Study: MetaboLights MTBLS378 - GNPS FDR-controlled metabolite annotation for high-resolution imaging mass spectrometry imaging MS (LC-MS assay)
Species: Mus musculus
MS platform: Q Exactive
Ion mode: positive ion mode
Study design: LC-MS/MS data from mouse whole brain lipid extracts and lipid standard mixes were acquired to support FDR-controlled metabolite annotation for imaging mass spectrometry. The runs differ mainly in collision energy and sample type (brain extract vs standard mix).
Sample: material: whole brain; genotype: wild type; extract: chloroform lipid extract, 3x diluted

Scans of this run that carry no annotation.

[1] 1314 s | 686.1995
| peak_mz | rel. int. |
| :--- | :--- |
| 91.0581 | 52 |
| 221.0836 | 56 |
| 239.0954 | 231 |
| 299.0626 | 73 |
| 341.3040 | 391 |
| 355.0704 | 426 |
| 356.0707 | 96 |
| 357.0686 | 450 |
| 359.0281 | 244 |
| 360.0275 | 85 |
| 361.0288 | 345 |
| 420.9955 | 52 |
| 429.0909 | 466 |
| 430.0889 | 307 |
| 431.0884 | 1000 |
| 468.4097 | 69 |
| 597.9326 | 55 |
| 686.1956 | 75 |

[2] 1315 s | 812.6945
| peak_mz | rel. int. |
| :--- | :--- |
| 184.0735 | 817 |
| 185.0774 | 90 |
| 197.0813 | 86 |
| 207.9983 | 930 |
| 264.2683 | 112 |
| 339.2892 | 113 |
| 341.3045 | 301 |
| 367.3221 | 90 |
| 390.2743 | 62 |
| 423.3833 | 250 |
| 474.3727 | 56 |
| 605.5490 | 99 |
| 627.5349 | 1000 |
| 632.6274 | 96 |

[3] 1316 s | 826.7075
| peak_mz | rel. int. |
| :--- | :--- |
| 109.1023 | 47 |
| 181.0861 | 237 |
| 184.0736 | 1000 |
| 185.0764 | 48 |
| 503.7900 | 61 |
| 629.6041 | 68 |
| 723.6873 | 54 |
| 723.8135 | 73 |

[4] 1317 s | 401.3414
| peak_mz | rel. int. |
| :--- | :--- |
| 96.9025 | 202 |
| 113.0038 | 211 |
| 150.1846 | 206 |
| 401.3419 | 1000 |

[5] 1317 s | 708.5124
| peak_mz | rel. int. |
| :--- | :--- |
| 184.0736 | 133 |
| 367.3199 | 45 |
| 368.3243 | 114 |
| 369.3280 | 48 |
| 396.3561 | 58 |
| 397.3600 | 57 |
| 423.3825 | 86 |
| 424.3884 | 206 |
| 425.3914 | 145 |
| 551.3307 | 274 |
| 607.3912 | 902 |
| 663.4542 | 1000 |

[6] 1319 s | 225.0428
| peak_mz | rel. int. |
| :--- | :--- |
| 64.3197 | 49 |
| 70.1017 | 55 |
| 71.8390 | 180 |
| 88.3770 | 53 |
| 89.7191 | 56 |
| 96.7177 | 83 |
| 106.8357 | 52 |
| 110.7039 | 51 |
| 152.2724 | 50 |
| 225.0429 | 1000 |

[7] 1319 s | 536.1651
| peak_mz | rel. int. |
| :--- | :--- |
| 149.0455 | 42 |
| 167.0555 | 143 |
| 239.0952 | 93 |
| 281.0509 | 179 |
| 299.0617 | 1000 |
| 359.0296 | 119 |
| 415.0374 | 384 |
| 503.1078 | 273 |

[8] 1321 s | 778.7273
| peak_mz | rel. int. |
| :--- | :--- |
| 76.0223 | 255 |
| 118.0325 | 99 |
| 122.0273 | 206 |
| 184.0728 | 385 |
| 299.2606 | 69 |
| 386.2775 | 225 |
| 387.2866 | 256 |
| 389.3041 | 719 |
| 390.2759 | 96 |
| 479.4081 | 203 |
| 493.4227 | 95 |
| 507.4405 | 1000 |
| 519.4419 | 291 |
| 521.4583 | 213 |
| 535.4720 | 401 |
| 547.4719 | 218 |
| 561.4876 | 110 |
| 637.5551 | 87 |

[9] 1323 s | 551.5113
| peak_mz | rel. int. |
| :--- | :--- |
| 107.0503 | 41 |
| 149.0601 | 136 |
| 150.0635 | 161 |
| 168.0750 | 40 |
| 229.9413 | 41 |
| 239.0963 | 64 |
| 239.2368 | 83 |
| 332.3547 | 39 |
| 421.3614 | 45 |
| 422.3599 | 66 |
| 439.2044 | 257 |
| 495.2668 | 972 |
| 551.5035 | 1000 |

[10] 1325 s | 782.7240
| peak_mz | rel. int. |
| :--- | :--- |
| 58.0661 | 151 |
| 71.0466 | 75 |
| 76.0765 | 445 |
| 184.0734 | 1000 |
| 391.3170 | 44 |
| 602.5875 | 73 |

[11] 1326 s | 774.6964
| peak_mz | rel. int. |
| :--- | :--- |
| 184.0735 | 1000 |
| 203.1796 | 92 |
| 269.2265 | 111 |
| 282.2791 | 41 |
| 287.2375 | 171 |
| 339.2897 | 51 |
| 355.0704 | 49 |
| 361.2740 | 128 |
| 385.2736 | 81 |
| 453.4306 | 537 |
| 633.5833 | 193 |

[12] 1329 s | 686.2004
| peak_mz | rel. int. |
| :--- | :--- |
| 91.0581 | 95 |
| 221.0848 | 59 |
| 225.0432 | 64 |
| 239.0950 | 271 |
| 240.0976 | 59 |
| 241.0933 | 51 |
| 299.0626 | 100 |
| 341.3047 | 215 |
| 355.0706 | 443 |
| 356.0701 | 176 |
| 357.0680 | 464 |
| 359.0296 | 245 |
| 360.0313 | 68 |
| 361.0267 | 293 |
| 429.0889 | 401 |
| 430.0905 | 305 |
| 431.0869 | 1000 |
| 457.6587 | 51 |

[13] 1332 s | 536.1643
| peak_mz | rel. int. |
| :--- | :--- |
| 149.0450 | 76 |
| 167.0556 | 131 |
| 197.0807 | 248 |
| 198.0847 | 83 |
| 239.0950 | 83 |
| 281.0515 | 131 |
| 299.0615 | 1000 |
| 359.0283 | 97 |
| 415.0370 | 319 |
| 503.1085 | 233 |

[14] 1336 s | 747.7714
| peak_mz | rel. int. |
| :--- | :--- |
| 71.0436 | 180 |
| 71.0483 | 35 |
| 184.0733 | 776 |
| 185.0775 | 109 |
| 212.2379 | 34 |
| 226.2531 | 460 |
| 254.2854 | 141 |
| 296.2966 | 40 |
| 324.3252 | 33 |
| 463.4993 | 118 |
| 481.5096 | 255 |
| 491.5297 | 209 |
| 492.5154 | 84 |
| 509.5403 | 356 |
| 604.5392 | 93 |
| 606.5548 | 360 |
| 632.5721 | 39 |
| 747.7711 | 1000 |

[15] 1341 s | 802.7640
| peak_mz | rel. int. |
| :--- | :--- |
| 184.0734 | 1000 |
| 262.2529 | 559 |
| 264.2693 | 95 |
| 280.2642 | 50 |
| 367.3223 | 45 |
| 500.4832 | 67 |
| 518.4938 | 376 |
| 546.5232 | 102 |
| 622.6127 | 54 |

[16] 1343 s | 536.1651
| peak_mz | rel. int. |
| :--- | :--- |
| 167.0553 | 145 |
| 239.0948 | 75 |
| 281.0505 | 133 |
| 299.0619 | 1000 |
| 359.0296 | 119 |
| 415.0363 | 280 |
| 503.1087 | 246 |

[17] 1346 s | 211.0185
| peak_mz | rel. int. |
| :--- | :--- |
| 72.0643 | 40 |
| 74.9445 | 40 |
| 77.0074 | 48 |
| 105.0342 | 55 |
| 109.1019 | 53 |
| 118.0957 | 46 |
| 173.0031 | 606 |
| 175.1488 | 51 |
| 193.1603 | 47 |
| 211.0187 | 1000 |

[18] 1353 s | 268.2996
| peak_mz | rel. int. |
| :--- | :--- |
| 52.9051 | 58 |
| 64.4663 | 52 |
| 64.7596 | 47 |
| 72.4175 | 116 |
| 72.4211 | 124 |
| 96.4481 | 52 |
| 104.2285 | 50 |
| 257.4990 | 72 |
| 268.2996 | 1000 |

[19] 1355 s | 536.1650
| peak_mz | rel. int. |
| :--- | :--- |
| 149.0451 | 81 |
| 167.0561 | 87 |
| 223.0652 | 43 |
| 239.0956 | 76 |
| 281.0516 | 125 |
| 299.0618 | 1000 |
| 359.0290 | 98 |
| 415.0366 | 306 |
| 503.1078 | 233 |

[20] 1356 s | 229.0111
| peak_mz | rel. int. |
| :--- | :--- |
| 52.5353 | 57 |
| 56.8371 | 55 |
| 58.4645 | 70 |
| 71.6067 | 255 |
| 71.6108 | 236 |
| 78.9319 | 68 |
| 96.7195 | 82 |
| 155.6807 | 71 |
| 229.0112 | 1000 |

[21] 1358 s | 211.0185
| peak_mz | rel. int. |
| :--- | :--- |
| 60.9827 | 33 |
| 84.0213 | 35 |
| 109.1023 | 38 |
| 145.8435 | 48 |
| 149.0607 | 51 |
| 173.0030 | 535 |
| 178.9326 | 39 |
| 182.7757 | 42 |
| 211.0187 | 1000 |

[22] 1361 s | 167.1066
| peak_mz | rel. int. |
| :--- | :--- |
| 52.4330 | 40 |
| 54.2254 | 47 |
| 57.3928 | 47 |
| 71.6630 | 304 |
| 82.9899 | 1000 |
| 95.5430 | 45 |
| 96.7195 | 59 |
| 120.7607 | 48 |
| 145.5579 | 51 |
| 149.0237 | 309 |

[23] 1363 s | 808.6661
| peak_mz | rel. int. |
| :--- | :--- |
| 184.0735 | 1000 |
| 207.9986 | 42 |
| 264.2687 | 270 |
| 265.2726 | 145 |
| 537.4849 | 55 |
| 618.6078 | 47 |
| 628.6008 | 41 |
| 629.6074 | 83 |
| 630.6131 | 428 |
| 632.6314 | 54 |
| 648.6234 | 98 |

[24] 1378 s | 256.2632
| peak_mz | rel. int. |
| :--- | :--- |
| 60.0454 | 61 |
| 71.0303 | 256 |
| 71.0345 | 424 |
| 145.0499 | 61 |
| 221.0838 | 62 |
| 222.2666 | 53 |
| 239.1482 | 117 |
| 248.1977 | 59 |
| 256.2629 | 1000 |

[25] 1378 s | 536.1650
| peak_mz | rel. int. |
| :--- | :--- |
| 72.0525 | 89 |
| 167.0555 | 106 |
| 239.0948 | 87 |
| 281.0516 | 165 |
| 299.0616 | 1000 |
| 359.0294 | 135 |
| 415.0373 | 410 |
| 503.1068 | 265 |
| 519.1418 | 46 |

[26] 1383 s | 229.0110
| peak_mz | rel. int. |
| :--- | :--- |
| 85.8792 | 46 |
| 116.0001 | 55 |
| 205.8597 | 49 |
| 229.0109 | 1000 |

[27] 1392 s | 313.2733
| peak_mz | rel. int. |
| :--- | :--- |
| 59.9294 | 59 |
| 159.0205 | 102 |
| 215.0833 | 1000 |
| 221.8396 | 53 |
| 271.1465 | 103 |
| 313.2734 | 68 |

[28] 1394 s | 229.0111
| peak_mz | rel. int. |
| :--- | :--- |
| 72.0157 | 76 |
| 72.0194 | 206 |
| 191.9402 | 46 |
| 215.7657 | 47 |
| 221.8046 | 41 |
| 229.0113 | 1000 |

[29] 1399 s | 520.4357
| peak_mz | rel. int. |
| :--- | :--- |
| 57.0708 | 114 |
| 177.0546 | 1000 |
| 195.0649 | 178 |
| 213.0761 | 107 |
| 233.1172 | 207 |
| 264.2686 | 391 |
| 269.1383 | 56 |
| 280.2647 | 55 |
| 502.4976 | 464 |

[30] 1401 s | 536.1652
| peak_mz | rel. int. |
| :--- | :--- |
| 72.0521 | 104 |
| 149.0450 | 91 |
| 167.0551 | 147 |
| 281.0513 | 158 |
| 299.0619 | 1000 |
| 359.0284 | 97 |
| 415.0356 | 301 |
| 503.1050 | 225 |

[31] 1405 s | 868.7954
| peak_mz | rel. int. |
| :--- | :--- |
| 184.0750 | 48 |
| 207.9988 | 117 |
| 403.0158 | 41 |
| 551.5029 | 1000 |
| 683.5961 | 147 |
| 723.8549 | 51 |

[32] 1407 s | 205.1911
| peak_mz | rel. int. |
| :--- | :--- |
| 57.0709 | 71 |
| 87.0446 | 979 |
| 102.0937 | 60 |
| 140.9717 | 59 |
| 149.0235 | 1000 |
| 175.1531 | 61 |
| 205.1923 | 423 |

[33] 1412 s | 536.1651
| peak_mz | rel. int. |
| :--- | :--- |
| 149.0449 | 43 |
| 167.0557 | 102 |
| 239.0967 | 90 |
| 281.0518 | 122 |
| 299.0617 | 1000 |
| 359.0274 | 118 |
| 415.0369 | 349 |
| 503.1060 | 297 |

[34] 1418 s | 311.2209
| peak_mz | rel. int. |
| :--- | :--- |
| 56.9829 | 50 |
| 159.0208 | 68 |
| 215.0831 | 1000 |
| 243.9498 | 45 |
| 271.1454 | 75 |

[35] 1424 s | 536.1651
| peak_mz | rel. int. |
| :--- | :--- |
| 149.0454 | 53 |
| 167.0556 | 109 |
| 239.0974 | 81 |
| 281.0509 | 207 |
| 299.0619 | 1000 |
| 299.0937 | 47 |
| 359.0292 | 150 |
| 415.0376 | 356 |
| 503.1096 | 273 |

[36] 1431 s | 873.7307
| peak_mz | rel. int. |
| :--- | :--- |
| 184.0734 | 1000 |
| 185.0771 | 127 |
| 688.6277 | 166 |
| 873.7205 | 198 |

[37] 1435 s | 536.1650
| peak_mz | rel. int. |
| :--- | :--- |
| 149.0449 | 82 |
| 167.0564 | 71 |
| 239.0955 | 43 |
| 281.0519 | 120 |
| 299.0616 | 1000 |
| 359.0282 | 132 |
| 415.0374 | 351 |
| 503.1050 | 156 |

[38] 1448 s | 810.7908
| peak_mz | rel. int. |
| :--- | :--- |
| 57.0708 | 54 |
| 71.0864 | 78 |
| 85.1020 | 52 |
| 184.0734 | 443 |
| 207.9975 | 59 |
| 264.2688 | 70 |
| 537.5250 | 1000 |
| 551.5032 | 153 |
| 565.5605 | 61 |
| 630.6120 | 60 |

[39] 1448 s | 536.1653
| peak_mz | rel. int. |
| :--- | :--- |
| 71.0639 | 169 |
| 71.0681 | 56 |
| 149.0457 | 48 |
| 167.0563 | 133 |
| 281.0526 | 129 |
| 299.0618 | 1000 |
| 359.0297 | 114 |
| 415.0364 | 298 |
| 503.1066 | 250 |

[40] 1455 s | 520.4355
| peak_mz | rel. int. |
| :--- | :--- |
| 57.0708 | 132 |
| 149.0599 | 50 |
| 177.0547 | 1000 |
| 195.0658 | 225 |
| 213.0758 | 74 |
| 233.1172 | 164 |
| 239.0949 | 43 |
| 264.2689 | 489 |
| 280.2635 | 130 |
| 282.2795 | 52 |
| 299.0637 | 45 |
| 502.4981 | 481 |

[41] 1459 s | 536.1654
| peak_mz | rel. int. |
| :--- | :--- |
| 167.0558 | 131 |
| 239.0964 | 81 |
| 281.0517 | 161 |
| 299.0622 | 1000 |
| 359.0293 | 141 |
| 395.3530 | 142 |
| 415.0370 | 282 |
| 503.1095 | 227 |

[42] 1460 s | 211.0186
| peak_mz | rel. int. |
| :--- | :--- |
| 67.0554 | 31 |
| 82.9975 | 34 |
| 90.9086 | 32 |
| 107.0858 | 33 |
| 170.8041 | 36 |
| 173.0031 | 615 |
| 211.0187 | 1000 |

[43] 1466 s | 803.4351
| peak_mz | rel. int. |
| :--- | :--- |
| 71.0343 | 77 |
| 71.0382 | 318 |
| 184.0742 | 197 |
| 690.5728 | 40 |
| 767.4591 | 1000 |

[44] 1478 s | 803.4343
| peak_mz | rel. int. |
| :--- | :--- |
| 184.0737 | 167 |
| 731.8299 | 43 |
| 767.4590 | 1000 |

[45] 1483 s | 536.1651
| peak_mz | rel. int. |
| :--- | :--- |
| 149.0455 | 55 |
| 167.0558 | 156 |
| 223.0641 | 93 |
| 239.0951 | 58 |
| 281.0505 | 206 |
| 299.0620 | 1000 |
| 359.0292 | 168 |
| 395.3533 | 246 |
| 415.0371 | 402 |
| 503.1082 | 330 |

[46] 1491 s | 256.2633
| peak_mz | rel. int. |
| :--- | :--- |
| 57.0417 | 37 |
| 60.0450 | 40 |
| 117.0751 | 42 |
| 121.9184 | 38 |
| 165.1368 | 38 |
| 220.9990 | 45 |
| 239.1499 | 179 |
| 256.2633 | 1000 |

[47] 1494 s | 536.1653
| peak_mz | rel. int. |
| :--- | :--- |
| 149.0455 | 92 |
| 167.0561 | 119 |
| 281.0520 | 152 |
| 299.0618 | 1000 |
| 359.0298 | 120 |
| 395.3525 | 210 |
| 415.0372 | 345 |
| 503.1082 | 296 |

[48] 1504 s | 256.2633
| peak_mz | rel. int. |
| :--- | :--- |
| 54.9663 | 43 |
| 60.0451 | 42 |
| 87.9035 | 43 |
| 138.8924 | 50 |
| 155.1509 | 49 |
| 201.0134 | 51 |
| 239.1477 | 170 |
| 256.2639 | 1000 |

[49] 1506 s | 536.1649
| peak_mz | rel. int. |
| :--- | :--- |
| 167.0560 | 145 |
| 239.0949 | 83 |
| 281.0526 | 138 |
| 299.0619 | 1000 |
| 299.0937 | 42 |
| 359.0287 | 50 |
| 395.3501 | 168 |
| 415.0375 | 308 |
| 503.1086 | 369 |

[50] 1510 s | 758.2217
| peak_mz | rel. int. |
| :--- | :--- |
| 149.0449 | 55 |
| 167.0556 | 130 |
| 184.0731 | 372 |
| 221.0851 | 61 |
| 225.0436 | 65 |
| 239.0932 | 224 |
| 281.0521 | 175 |
| 299.0618 | 1000 |
| 341.0165 | 49 |
| 355.0703 | 347 |
| 359.0287 | 390 |
| 367.3213 | 448 |
| 369.3376 | 123 |
| 392.2946 | 161 |
| 395.3499 | 49 |
| 415.0366 | 288 |
| 429.0881 | 371 |
| 503.1077 | 269 |

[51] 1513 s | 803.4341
| peak_mz | rel. int. |
| :--- | :--- |
| 184.0743 | 107 |
| 767.4578 | 1000 |

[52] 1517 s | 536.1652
| peak_mz | rel. int. |
| :--- | :--- |
| 149.0451 | 61 |
| 167.0565 | 149 |
| 221.0865 | 42 |
| 223.0636 | 46 |
| 239.0957 | 58 |
| 281.0514 | 243 |
| 299.0618 | 1000 |
| 359.0291 | 110 |
| 395.3525 | 60 |
| 415.0370 | 339 |
| 503.1050 | 270 |
| 519.1385 | 62 |

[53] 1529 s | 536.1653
| peak_mz | rel. int. |
| :--- | :--- |
| 149.0447 | 62 |
| 167.0560 | 142 |
| 223.0651 | 48 |
| 239.0955 | 56 |
| 281.0522 | 109 |
| 299.0617 | 1000 |
| 359.0295 | 108 |
| 395.3543 | 98 |
| 415.0372 | 351 |
| 503.1091 | 297 |

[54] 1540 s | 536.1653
| peak_mz | rel. int. |
| :--- | :--- |
| 149.0449 | 50 |
| 167.0562 | 104 |
| 239.0960 | 54 |
| 281.0529 | 116 |
| 299.0619 | 1000 |
| 359.0293 | 96 |
| 415.0351 | 340 |
| 503.1089 | 216 |

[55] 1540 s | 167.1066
| peak_mz | rel. int. |
| :--- | :--- |
| 55.0593 | 46 |
| 82.9900 | 1000 |
| 107.0862 | 72 |
| 149.0236 | 122 |
| 161.7991 | 58 |
| 167.1052 | 51 |

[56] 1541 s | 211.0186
| peak_mz | rel. int. |
| :--- | :--- |
| 105.0341 | 45 |
| 109.8437 | 30 |
| 154.9928 | 35 |
| 173.0032 | 740 |
| 211.0188 | 1000 |

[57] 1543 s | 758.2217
| peak_mz | rel. int. |
| :--- | :--- |
| 72.8867 | 69 |
| 149.0450 | 56 |
| 167.0558 | 139 |
| 184.0736 | 348 |
| 221.0849 | 140 |
| 239.0949 | 285 |
| 281.0525 | 154 |
| 299.0615 | 1000 |
| 355.0711 | 353 |
| 359.0287 | 252 |
| 367.3197 | 370 |
| 369.3354 | 139 |
| 410.9442 | 44 |
| 415.0375 | 280 |
| 429.0891 | 505 |
| 503.1088 | 293 |
| 652.4559 | 43 |
| 723.6964 | 48 |

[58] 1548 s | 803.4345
| peak_mz | rel. int. |
| :--- | :--- |
| 184.0737 | 141 |
| 723.7849 | 46 |
| 767.4582 | 1000 |

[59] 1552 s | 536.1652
| peak_mz | rel. int. |
| :--- | :--- |
| 149.0452 | 81 |
| 167.0555 | 154 |
| 239.0954 | 51 |
| 281.0522 | 130 |
| 299.0616 | 1000 |
| 359.0278 | 123 |
| 415.0371 | 271 |
| 503.1088 | 211 |

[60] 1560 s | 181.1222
| peak_mz | rel. int. |
| :--- | :--- |
| 81.0341 | 108 |
| 81.0705 | 108 |
| 83.0500 | 106 |
| 85.0658 | 92 |
| 95.0863 | 95 |
| 99.0443 | 100 |
| 107.0862 | 116 |
| 121.1015 | 590 |
| 123.0810 | 335 |
| 135.0811 | 221 |
| 135.1171 | 371 |
| 139.0867 | 112 |
| 145.1013 | 101 |
| 163.0756 | 206 |
| 163.1121 | 371 |
| 163.1236 | 188 |
| 163.1486 | 192 |
| 181.1203 | 1000 |

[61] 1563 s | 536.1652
| peak_mz | rel. int. |
| :--- | :--- |
| 167.0559 | 116 |
| 239.0942 | 82 |
| 281.0517 | 145 |
| 299.0620 | 1000 |
| 359.0280 | 151 |
| 415.0360 | 319 |
| 503.1080 | 185 |

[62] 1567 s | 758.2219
| peak_mz | rel. int. |
| :--- | :--- |
| 71.8824 | 162 |
| 149.0452 | 44 |
| 167.0560 | 101 |
| 184.0739 | 268 |
| 221.0848 | 103 |
| 225.0433 | 62 |
| 239.0955 | 247 |
| 281.0512 | 115 |
| 299.0618 | 1000 |
| 341.0213 | 40 |
| 355.0693 | 286 |
| 359.0287 | 284 |
| 367.3208 | 340 |
| 369.3354 | 169 |
| 392.2921 | 65 |
| 415.0378 | 166 |
| 429.0880 | 339 |
| 503.1085 | 358 |

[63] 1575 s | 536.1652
| peak_mz | rel. int. |
| :--- | :--- |
| 149.0449 | 103 |
| 167.0559 | 161 |
| 223.0635 | 44 |
| 239.0964 | 94 |
| 281.0512 | 137 |
| 299.0618 | 1000 |
| 359.0289 | 103 |
| 415.0381 | 388 |
| 503.1053 | 296 |

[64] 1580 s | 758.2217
| peak_mz | rel. int. |
| :--- | :--- |
| 58.0659 | 64 |
| 167.0557 | 76 |
| 184.0735 | 378 |
| 221.0838 | 68 |
| 239.0960 | 209 |
| 281.0520 | 176 |
| 299.0616 | 1000 |
| 299.0941 | 52 |
| 355.0705 | 399 |
| 359.0301 | 261 |
| 367.3218 | 397 |
| 369.3367 | 112 |
| 390.2748 | 50 |
| 392.2920 | 129 |
| 415.0372 | 299 |
| 429.0892 | 446 |
| 494.9649 | 42 |
| 503.1097 | 372 |

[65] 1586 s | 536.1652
| peak_mz | rel. int. |
| :--- | :--- |
| 149.0446 | 61 |
| 167.0558 | 136 |
| 239.0955 | 109 |
| 281.0510 | 221 |
| 299.0616 | 1000 |
| 359.0291 | 115 |
| 415.0376 | 330 |
| 503.1097 | 256 |

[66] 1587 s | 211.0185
| peak_mz | rel. int. |
| :--- | :--- |
| 53.0690 | 25 |
| 70.9553 | 271 |
| 70.9597 | 66 |
| 82.1176 | 26 |
| 94.9806 | 30 |
| 118.8470 | 25 |
| 138.8550 | 26 |
| 149.0600 | 33 |
| 154.9928 | 27 |
| 173.0031 | 610 |
| 185.0838 | 30 |
| 211.0187 | 1000 |

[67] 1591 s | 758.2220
| peak_mz | rel. int. |
| :--- | :--- |
| 58.0660 | 46 |
| 149.0455 | 55 |
| 167.0561 | 148 |
| 184.0739 | 340 |
| 221.0849 | 66 |
| 225.0434 | 60 |
| 239.0951 | 299 |
| 281.0515 | 170 |
| 299.0618 | 1000 |
| 355.0697 | 328 |
| 359.0275 | 364 |
| 367.3199 | 322 |
| 369.3367 | 55 |
| 392.2922 | 189 |
| 415.0380 | 330 |
| 429.0896 | 374 |
| 503.1095 | 342 |
| 723.8283 | 60 |

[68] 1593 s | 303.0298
| peak_mz | rel. int. |
| :--- | :--- |
| 285.0200 | 141 |
| 286.9986 | 1000 |
| 303.0291 | 469 |

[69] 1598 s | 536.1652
| peak_mz | rel. int. |
| :--- | :--- |
| 167.0563 | 150 |
| 239.0962 | 58 |
| 281.0524 | 132 |
| 299.0620 | 1000 |
| 299.0934 | 44 |
| 359.0302 | 119 |
| 415.0376 | 355 |
| 503.1069 | 210 |
| 519.1434 | 94 |

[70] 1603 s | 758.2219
| peak_mz | rel. int. |
| :--- | :--- |
| 71.0740 | 150 |
| 71.0784 | 220 |
| 167.0558 | 155 |
| 184.0737 | 265 |
| 221.0843 | 50 |
| 225.0429 | 118 |
| 239.0957 | 196 |
| 281.0526 | 129 |
| 295.1035 | 61 |
| 299.0619 | 1000 |
| 299.0938 | 51 |
| 355.0708 | 252 |
| 359.0284 | 297 |
| 367.3218 | 279 |
| 369.3341 | 130 |
| 415.0372 | 251 |
| 429.0905 | 410 |
| 503.1048 | 263 |

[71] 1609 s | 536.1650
| peak_mz | rel. int. |
| :--- | :--- |
| 167.0558 | 100 |
| 239.0962 | 48 |
| 281.0515 | 110 |
| 299.0619 | 1000 |
| 359.0299 | 78 |
| 415.0367 | 243 |
| 503.1078 | 235 |

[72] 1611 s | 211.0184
| peak_mz | rel. int. |
| :--- | :--- |
| 57.9484 | 25 |
| 101.0159 | 28 |
| 173.0031 | 599 |
| 211.0188 | 1000 |

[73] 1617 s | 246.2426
| peak_mz | rel. int. |
| :--- | :--- |
| 85.0057 | 30 |
| 137.0652 | 32 |
| 246.2434 | 1000 |

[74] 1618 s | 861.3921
| peak_mz | rel. int. |
| :--- | :--- |
| 94.8903 | 49 |
| 184.0726 | 83 |
| 414.7958 | 54 |
| 443.9391 | 55 |
| 489.9950 | 54 |
| 723.7684 | 64 |
| 745.4791 | 395 |
| 767.4567 | 1000 |
| 797.4541 | 64 |
| 825.4091 | 241 |
